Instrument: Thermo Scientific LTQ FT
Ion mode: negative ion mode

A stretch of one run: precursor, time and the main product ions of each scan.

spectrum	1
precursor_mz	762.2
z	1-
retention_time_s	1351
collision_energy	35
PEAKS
1) 294.1 4
2) 328.0 100
3) 329.1 9
4) 714.9 3
5) 715.9 4
$$$$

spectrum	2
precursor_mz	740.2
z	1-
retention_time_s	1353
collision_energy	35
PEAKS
1) 254.0 7
2) 272.1 5
3) 288.0 4
4) 306.0 100
5) 307.0 11
6) 433.1 5
7) 578.0 2
8) 716.4 3
9) 722.0 2
$$$$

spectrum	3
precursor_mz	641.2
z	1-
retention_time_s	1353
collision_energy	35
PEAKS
1) 271.0 5
2) 433.1 67
3) 475.0 19
4) 476.1 5
5) 477.1 2
6) 594.7 100
7) 595.9 12
8) 597.1 10
9) 598.1 3
$$$$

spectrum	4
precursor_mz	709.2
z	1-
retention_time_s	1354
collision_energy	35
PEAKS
1) 501.0 2
2) 662.3 10
3) 663.0 100
4) 664.0 2
$$$$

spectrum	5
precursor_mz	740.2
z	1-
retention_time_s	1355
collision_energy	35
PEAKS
1) 254.0 4
2) 272.0 5
3) 288.0 5
4) 306.0 100
5) 307.0 8
6) 433.1 5
7) 611.0 2
8) 692.7 3
9) 715.8 3
10) 716.7 3
$$$$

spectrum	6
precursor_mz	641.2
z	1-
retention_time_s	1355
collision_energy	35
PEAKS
1) 271.1 4
2) 433.1 67
3) 475.0 22
4) 476.0 6
5) 477.1 3
6) 594.6 100
7) 595.9 13
8) 597.0 10
9) 598.2 3
$$$$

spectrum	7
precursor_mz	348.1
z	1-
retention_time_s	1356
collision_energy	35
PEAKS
1) 206.9 93
2) 208.0 4
3) 278.8 3
4) 290.8 26
5) 304.0 100
6) 305.1 5
$$$$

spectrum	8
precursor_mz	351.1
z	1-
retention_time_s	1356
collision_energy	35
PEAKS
1) 113.0 10
2) 174.8 5
3) 209.0 6
4) 231.0 6
5) 249.0 100
6) 249.9 7
7) 267.0 21
8) 267.9 3
9) 271.0 6
10) 290.9 5
11) 292.9 26
12) 295.0 3
13) 297.0 20
14) 298.0 4
15) 306.0 12
16) 315.0 6
17) 332.9 48
18) 334.0 7
$$$$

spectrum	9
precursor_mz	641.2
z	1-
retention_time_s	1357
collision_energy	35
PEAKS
1) 270.9 5
2) 433.0 95
3) 475.0 30
4) 476.1 9
5) 477.1 3
6) 594.1 16
7) 594.7 100
8) 595.8 22
9) 597.1 12
10) 598.2 3
11) 623.1 3
$$$$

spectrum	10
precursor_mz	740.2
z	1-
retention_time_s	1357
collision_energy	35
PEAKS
1) 254.1 5
2) 272.1 4
3) 288.0 3
4) 306.0 100
5) 307.1 8
6) 433.1 6
7) 578.0 2
8) 692.8 3
9) 693.6 2
10) 715.8 3
11) 716.9 5
12) 722.0 3
$$$$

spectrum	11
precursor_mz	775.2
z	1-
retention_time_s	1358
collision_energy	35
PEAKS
1) 535.1 61
2) 536.1 17
3) 565.0 63
4) 566.0 21
5) 595.1 31
6) 596.2 11
7) 611.1 10
8) 637.1 20
9) 655.0 100
10) 656.1 21
11) 667.0 13
12) 668.2 8
13) 685.2 17
14) 686.2 6
15) 727.8 6
16) 728.9 13
17) 757.1 17
18) 758.1 7
$$$$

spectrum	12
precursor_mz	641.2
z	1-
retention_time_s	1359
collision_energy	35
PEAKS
1) 271.1 7
2) 433.0 92
3) 461.2 3
4) 475.0 33
5) 476.0 7
6) 477.1 3
7) 594.1 13
8) 594.7 100
9) 595.8 21
10) 597.0 12
11) 598.1 3
$$$$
